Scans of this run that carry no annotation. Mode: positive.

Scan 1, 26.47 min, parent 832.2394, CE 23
[
133.0863 = 11%
155.0710 = 10%
168.8198 = 7%
202.0782 = 46%
221.0851 = 20%
228.9610 = 10%
239.0944 = 11%
281.0524 = 13%
299.0627 = 27%
330.7323 = 8%
355.0702 = 100%
357.2727 = 7%
362.0109 = 7%
413.4526 = 8%
415.0395 = 21%
429.0872 = 15%
470.9705 = 8%
503.1068 = 12%
]

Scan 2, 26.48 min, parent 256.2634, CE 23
[
202.0776 = 1%
256.2634 = 100%
]

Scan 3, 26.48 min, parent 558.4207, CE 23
[
89.0602 = 18%
133.0864 = 24%
160.9817 = 17%
202.0779 = 100%
228.9619 = 32%
519.0283 = 19%
]

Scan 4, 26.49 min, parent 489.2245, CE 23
[
57.9061 = 1%
88.9781 = 1%
91.9838 = 1%
118.8718 = 1%
228.9588 = 2%
228.9733 = 3%
325.1945 = 1%
335.2830 = 2%
415.0020 = 2%
489.2252 = 100%
]

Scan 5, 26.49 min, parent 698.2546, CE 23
[
202.0657 = 100%
228.9625 = 61%
239.0945 = 55%
369.1212 = 54%
449.0740 = 50%
645.1074 = 52%
]

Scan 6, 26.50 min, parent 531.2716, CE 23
[
65.9519 = 4%
154.1482 = 4%
228.9675 = 6%
267.1351 = 4%
398.2433 = 5%
531.2711 = 100%
]

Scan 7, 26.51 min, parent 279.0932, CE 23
[
58.8900 = 5%
138.0405 = 5%
228.9703 = 8%
276.3251 = 5%
279.0930 = 100%
]

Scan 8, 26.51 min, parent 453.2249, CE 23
[
80.0686 = 5%
142.1518 = 6%
144.8818 = 6%
228.9669 = 8%
337.3549 = 5%
344.7231 = 6%
405.3057 = 5%
441.4098 = 5%
453.2248 = 100%
]

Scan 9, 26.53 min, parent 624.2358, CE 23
[
69.0353 = 80%
86.0448 = 81%
116.9500 = 78%
168.9859 = 100%
429.1504 = 71%
]

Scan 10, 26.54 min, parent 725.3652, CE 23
[
76.0895 = 3%
80.9480 = 4%
100.1368 = 3%
114.0274 = 3%
120.9892 = 3%
121.8492 = 3%
160.1086 = 3%
196.1750 = 4%
209.0290 = 4%
228.9624 = 4%
236.1770 = 3%
285.2704 = 3%
417.2048 = 4%
470.5732 = 4%
621.4399 = 4%
725.3651 = 100%
]

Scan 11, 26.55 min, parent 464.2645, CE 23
[
107.1406 = 87%
109.8466 = 81%
130.9449 = 86%
132.1608 = 100%
]

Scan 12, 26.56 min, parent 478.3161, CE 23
[
85.9778 = 52%
109.9021 = 53%
202.0890 = 100%
228.9710 = 77%
241.8214 = 59%
395.9251 = 53%
400.1272 = 55%
]

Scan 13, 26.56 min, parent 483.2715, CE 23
[
66.9471 = 38%
78.9067 = 35%
89.0599 = 100%
142.9250 = 36%
154.8687 = 41%
188.2281 = 40%
202.0657 = 62%
204.9906 = 42%
228.9692 = 46%
318.8123 = 38%
467.3584 = 65%
]

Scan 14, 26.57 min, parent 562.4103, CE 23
[
81.7672 = 60%
85.9095 = 49%
91.7766 = 54%
202.0657 = 100%
285.6541 = 60%
]

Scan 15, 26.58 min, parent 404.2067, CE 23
[
55.9913 = 64%
78.8999 = 62%
126.1270 = 65%
228.9602 = 100%
]

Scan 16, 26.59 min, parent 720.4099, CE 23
[
202.0889 = 100%
246.9635 = 51%
341.8606 = 57%
368.9801 = 51%
465.6791 = 44%
509.5124 = 58%
680.4833 = 49%
710.7921 = 60%
]

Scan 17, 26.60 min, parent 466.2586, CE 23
[
69.9793 = 47%
88.9782 = 63%
126.9764 = 50%
202.0890 = 98%
209.1906 = 47%
228.9626 = 100%
399.2831 = 55%
]

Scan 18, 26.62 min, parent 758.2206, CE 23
[
141.8378 = 5%
149.0449 = 10%
167.0555 = 12%
184.0739 = 9%
202.0888 = 9%
221.0848 = 18%
225.0429 = 10%
239.0956 = 17%
272.1899 = 5%
281.0511 = 33%
295.1032 = 9%
299.0616 = 100%
341.0184 = 15%
355.0703 = 52%
359.0287 = 38%
415.0370 = 48%
429.0887 = 67%
503.1072 = 60%
]

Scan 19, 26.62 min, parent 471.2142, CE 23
[
80.8699 = 2%
228.9617 = 4%
255.2796 = 3%
323.8537 = 2%
328.1151 = 2%
405.3213 = 2%
471.2141 = 100%
]

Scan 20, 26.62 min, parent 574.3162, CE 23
[
101.0654 = 90%
161.8446 = 92%
409.4374 = 86%
527.5129 = 98%
550.1936 = 89%
557.8289 = 100%
]

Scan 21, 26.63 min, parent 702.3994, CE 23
[
73.9309 = 45%
89.0597 = 75%
133.0860 = 85%
135.0807 = 56%
139.1421 = 53%
177.1117 = 77%
202.0890 = 89%
209.9392 = 44%
228.9579 = 51%
228.9705 = 100%
293.2737 = 42%
323.1696 = 51%
364.8921 = 46%
503.3065 = 80%
]

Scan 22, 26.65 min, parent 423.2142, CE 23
[
88.9776 = 1%
89.0596 = 2%
110.9637 = 1%
133.0862 = 2%
190.1487 = 1%
228.9653 = 2%
248.0995 = 1%
423.2140 = 100%
]

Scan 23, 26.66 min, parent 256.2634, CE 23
[
256.2632 = 100%
]

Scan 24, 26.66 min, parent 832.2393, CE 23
[
221.0847 = 10%
228.9573 = 6%
228.9699 = 8%
239.0952 = 11%
281.0510 = 11%
299.0620 = 26%
355.0700 = 100%
373.7835 = 7%
415.0367 = 9%
429.0884 = 17%
442.5144 = 7%
445.7958 = 7%
539.0038 = 7%
696.8652 = 8%
]

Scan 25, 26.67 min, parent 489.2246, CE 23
[
52.0192 = 2%
83.0165 = 2%
98.9149 = 2%
189.8322 = 2%
192.9497 = 2%
228.9668 = 5%
360.8422 = 2%
400.9861 = 3%
489.2255 = 100%
]

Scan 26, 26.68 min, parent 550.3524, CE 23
[
63.7213 = 89%
98.5441 = 100%
148.5621 = 93%
270.2275 = 99%
436.3055 = 97%
526.8845 = 100%
]

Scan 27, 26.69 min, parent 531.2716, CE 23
[
79.9079 = 3%
88.9782 = 3%
97.0264 = 3%
228.9630 = 5%
321.3341 = 3%
351.8636 = 3%
531.2716 = 100%
]

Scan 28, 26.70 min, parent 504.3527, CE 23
[
80.0981 = 33%
91.1119 = 30%
96.9779 = 33%
105.9098 = 34%
129.9521 = 29%
138.0505 = 31%
181.8400 = 41%
185.0270 = 37%
198.2001 = 32%
228.9685 = 100%
274.1813 = 31%
276.8911 = 35%
279.7967 = 32%
305.9680 = 32%
363.2354 = 38%
415.0372 = 38%
416.0367 = 51%
421.6502 = 35%
]

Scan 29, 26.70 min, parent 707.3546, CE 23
[
87.9397 = 3%
88.9780 = 3%
94.9335 = 3%
124.0827 = 3%
228.9626 = 6%
246.0106 = 3%
365.7433 = 3%
421.3903 = 3%
452.4527 = 3%
479.4767 = 3%
484.3018 = 3%
707.3546 = 100%
]

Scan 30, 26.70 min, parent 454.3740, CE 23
[
56.9191 = 60%
74.9132 = 53%
204.9039 = 59%
305.8073 = 56%
331.8721 = 58%
437.3477 = 100%
]

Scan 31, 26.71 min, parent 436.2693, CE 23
[
72.0766 = 13%
74.9882 = 12%
140.8161 = 14%
152.1434 = 11%
202.0777 = 100%
228.9682 = 30%
]

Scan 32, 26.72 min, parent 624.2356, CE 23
[
117.0690 = 99%
117.9588 = 81%
163.9156 = 79%
246.8280 = 84%
278.1242 = 92%
287.0989 = 75%
366.1117 = 91%
470.2212 = 100%
491.8948 = 99%
610.4194 = 91%
619.0834 = 90%
]

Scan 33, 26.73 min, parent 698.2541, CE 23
[
112.1633 = 88%
117.2038 = 95%
122.3498 = 95%
179.8723 = 96%
192.8608 = 100%
220.5604 = 94%
]

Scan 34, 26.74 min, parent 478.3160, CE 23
[
141.0409 = 48%
191.2376 = 52%
196.2118 = 46%
228.9619 = 100%
305.9869 = 48%
391.2018 = 67%
428.7024 = 64%
]

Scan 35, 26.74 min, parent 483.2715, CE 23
[
80.9246 = 41%
89.0598 = 81%
154.8573 = 45%
160.1782 = 40%
178.0590 = 41%
228.9686 = 100%
311.3108 = 45%
327.2024 = 64%
467.3588 = 60%
]

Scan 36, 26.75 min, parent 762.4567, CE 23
[
111.0522 = 60%
126.8944 = 53%
175.9747 = 52%
183.9255 = 50%
301.0584 = 100%
361.0259 = 76%
391.3328 = 54%
417.0337 = 63%
431.0873 = 59%
577.5191 = 86%
]

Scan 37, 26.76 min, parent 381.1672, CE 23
[
89.9887 = 2%
253.2415 = 2%
381.1671 = 100%
]

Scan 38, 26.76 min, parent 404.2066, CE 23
[
65.9436 = 71%
88.9783 = 100%
112.9336 = 70%
220.7901 = 75%
343.0886 = 67%
363.0165 = 68%
404.2106 = 98%
]

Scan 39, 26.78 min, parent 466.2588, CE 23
[
77.9968 = 100%
168.8892 = 88%
225.9807 = 93%
267.8340 = 94%
381.8157 = 91%
399.6919 = 94%
]

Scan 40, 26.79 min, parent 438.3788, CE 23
[
68.0987 = 48%
126.1114 = 60%
142.9402 = 48%
166.1747 = 47%
171.0586 = 42%
228.9655 = 100%
277.8432 = 42%
281.1352 = 55%
]

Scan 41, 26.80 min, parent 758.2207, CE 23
[
88.9784 = 5%
149.0453 = 7%
167.0557 = 9%
184.0731 = 20%
221.0848 = 15%
225.0433 = 9%
231.1072 = 6%
239.0950 = 14%
281.0512 = 30%
295.1041 = 7%
299.0617 = 100%
341.0184 = 10%
355.0697 = 39%
359.0277 = 30%
415.0369 = 38%
429.0884 = 66%
503.1073 = 58%
758.2225 = 6%
]

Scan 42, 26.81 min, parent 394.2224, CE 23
[
86.0511 = 27%
228.9683 = 100%
234.1081 = 32%
299.9710 = 32%
300.0707 = 29%
]

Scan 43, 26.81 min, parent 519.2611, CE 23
[
63.0867 = 3%
64.9481 = 2%
84.9782 = 2%
142.8861 = 3%
285.1308 = 3%
336.3935 = 2%
358.1317 = 3%
377.3454 = 2%
442.7126 = 3%
496.7587 = 3%
519.2608 = 100%
]

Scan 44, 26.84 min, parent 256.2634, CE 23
[
256.2631 = 100%
]

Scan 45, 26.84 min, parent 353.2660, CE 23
[
52.0315 = 3%
62.9785 = 2%
138.0315 = 3%
353.2661 = 100%
]

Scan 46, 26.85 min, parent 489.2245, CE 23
[
61.0396 = 2%
81.0894 = 2%
85.9414 = 2%
153.8823 = 2%
228.9580 = 2%
228.9713 = 3%
355.7202 = 1%
370.2470 = 2%
489.2251 = 100%
]

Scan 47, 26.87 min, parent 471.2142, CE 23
[
73.9809 = 3%
97.0570 = 4%
121.0151 = 4%
146.0433 = 3%
237.1337 = 8%
471.2138 = 100%
]

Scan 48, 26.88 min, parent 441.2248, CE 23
[
127.1667 = 1%
228.9724 = 2%
261.2841 = 1%
360.8616 = 1%
379.2621 = 1%
441.2245 = 100%
]

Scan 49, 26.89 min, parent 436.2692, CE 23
[
100.9813 = 34%
103.1080 = 40%
172.2157 = 38%
228.9619 = 100%
228.9758 = 39%
245.8934 = 40%
]

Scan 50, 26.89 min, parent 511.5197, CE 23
[
89.0597 = 82%
124.1591 = 71%
176.1544 = 67%
182.2126 = 69%
185.8618 = 77%
228.9645 = 100%
258.1403 = 70%
]

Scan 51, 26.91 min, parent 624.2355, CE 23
[
92.0972 = 42%
92.9860 = 42%
183.8108 = 43%
228.9655 = 100%
363.3338 = 51%
560.1498 = 48%
569.3389 = 43%
]

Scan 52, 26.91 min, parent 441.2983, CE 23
[
228.9681 = 16%
248.2758 = 9%
441.2941 = 100%
]

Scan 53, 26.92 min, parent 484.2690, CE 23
[
63.0003 = 8%
72.8839 = 7%
111.0307 = 7%
126.0120 = 9%
133.0863 = 9%
202.0658 = 15%
202.0891 = 13%
228.9601 = 9%
228.9716 = 10%
302.9283 = 7%
484.2758 = 100%
]

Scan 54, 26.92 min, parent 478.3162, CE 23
[
75.0251 = 32%
82.9712 = 33%
202.0890 = 57%
214.2221 = 31%
228.9652 = 100%
]

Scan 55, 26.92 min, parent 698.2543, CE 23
[
75.9536 = 45%
96.9141 = 43%
200.8175 = 43%
228.9668 = 100%
258.2350 = 47%
295.1028 = 78%
301.9808 = 43%
394.1093 = 43%
652.9176 = 50%
]

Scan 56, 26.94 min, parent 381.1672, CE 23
[
54.0731 = 1%
87.1001 = 2%
142.0023 = 2%
145.0920 = 1%
211.2436 = 1%
228.9588 = 3%
228.9726 = 3%
264.1777 = 2%
381.1671 = 100%
]

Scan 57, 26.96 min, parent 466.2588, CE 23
[
72.0385 = 81%
79.0793 = 97%
91.9747 = 91%
132.9557 = 89%
179.9772 = 82%
193.8071 = 76%
201.1472 = 83%
217.8984 = 79%
351.7584 = 88%
426.8535 = 84%
462.7927 = 100%
]

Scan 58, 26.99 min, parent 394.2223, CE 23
[
111.0881 = 13%
166.0745 = 11%
202.0781 = 100%
217.8582 = 14%
228.9668 = 48%
]

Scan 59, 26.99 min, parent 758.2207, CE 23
[
149.0452 = 16%
167.0558 = 6%
184.0735 = 19%
202.0778 = 32%
221.0847 = 26%
225.0432 = 14%
228.9701 = 10%
239.0953 = 18%
281.0514 = 39%
295.1032 = 8%
299.0614 = 100%
341.0182 = 12%
355.0697 = 45%
359.0286 = 42%
415.0367 = 49%
429.0883 = 66%
503.1077 = 57%
758.2205 = 8%
]

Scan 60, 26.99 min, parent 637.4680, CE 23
[
74.0957 = 36%
89.0596 = 54%
174.9693 = 38%
204.1763 = 36%
228.9641 = 100%
245.8351 = 39%
]

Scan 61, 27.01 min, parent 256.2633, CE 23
[
256.2632 = 100%
]

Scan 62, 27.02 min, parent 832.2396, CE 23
[
107.9668 = 8%
109.9718 = 7%
221.0845 = 21%
228.9648 = 21%
234.9953 = 6%
237.0126 = 7%
239.0953 = 13%
281.0511 = 13%
299.0617 = 35%
355.0698 = 100%
397.8227 = 8%
415.0368 = 25%
429.0884 = 10%
503.1087 = 9%
617.9952 = 7%
660.0859 = 7%
]

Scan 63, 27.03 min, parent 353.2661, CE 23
[
72.9685 = 1%
110.9474 = 1%
183.8689 = 1%
184.8739 = 1%
192.2114 = 1%
228.9667 = 4%
242.7926 = 1%
259.9973 = 1%
317.2253 = 1%
337.3997 = 1%
349.3028 = 1%
353.2661 = 100%
]

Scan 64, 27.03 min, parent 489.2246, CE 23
[
65.9429 = 2%
73.0831 = 2%
186.0612 = 2%
228.9684 = 2%
418.9963 = 2%
489.2251 = 100%
]

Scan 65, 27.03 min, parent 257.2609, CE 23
[
256.2635 = 1%
257.2667 = 100%
]

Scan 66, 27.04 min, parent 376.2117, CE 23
[
137.0298 = 44%
178.7792 = 49%
202.0657 = 100%
228.9673 = 49%
231.2544 = 64%
272.8465 = 50%
300.9000 = 42%
337.9950 = 48%
376.2112 = 63%
]

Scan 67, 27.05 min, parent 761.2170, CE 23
[
102.0349 = 5%
133.0862 = 5%
149.0446 = 4%
184.0733 = 100%
264.2235 = 4%
281.0518 = 7%
299.0605 = 9%
300.0624 = 7%
301.0586 = 8%
339.0607 = 4%
359.1328 = 4%
360.0308 = 4%
418.0341 = 5%
431.0803 = 7%
432.0874 = 6%
505.1047 = 5%
506.1053 = 6%
683.4283 = 5%
]

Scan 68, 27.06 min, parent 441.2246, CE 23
[
84.0431 = 1%
88.9780 = 1%
202.0892 = 2%
279.9030 = 1%
326.1225 = 1%
441.2245 = 100%
]

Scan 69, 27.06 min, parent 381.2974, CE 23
[
63.9710 = 3%
68.9283 = 3%
70.9738 = 3%
71.9087 = 3%
71.9191 = 3%
202.0891 = 6%
228.9659 = 6%
230.0417 = 3%
333.2321 = 3%
381.2976 = 100%
]

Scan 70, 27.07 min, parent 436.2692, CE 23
[
54.9998 = 63%
63.0060 = 74%
64.0438 = 57%
228.9613 = 100%
228.9733 = 83%
358.3348 = 73%
]

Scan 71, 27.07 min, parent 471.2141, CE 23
[
53.0081 = 4%
122.1559 = 4%
125.9047 = 4%
202.0658 = 7%
219.1230 = 6%
228.9601 = 4%
228.9725 = 5%
237.1330 = 8%
300.8849 = 4%
405.3206 = 7%
471.2139 = 100%
]

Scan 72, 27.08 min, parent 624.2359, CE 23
[
141.0601 = 51%
202.0890 = 100%
228.9706 = 58%
274.0300 = 52%
299.9289 = 60%
467.8943 = 56%
]

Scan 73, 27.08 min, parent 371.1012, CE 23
[
228.9689 = 53%
355.0703 = 100%
]

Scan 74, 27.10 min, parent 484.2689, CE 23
[
202.0889 = 13%
228.9689 = 15%
352.9898 = 9%
393.0827 = 7%
428.2863 = 16%
484.2744 = 100%
]

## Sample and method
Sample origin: Homo sapiens
Acquired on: Thermo Orbitrap Exploris 240
Strain: HFF-hTERT fibroblasts
Time: 24 hours post infection
Material: cultured fibroblast cells
Treatment: HCMV infection (TB40/E-GFP)
Sample: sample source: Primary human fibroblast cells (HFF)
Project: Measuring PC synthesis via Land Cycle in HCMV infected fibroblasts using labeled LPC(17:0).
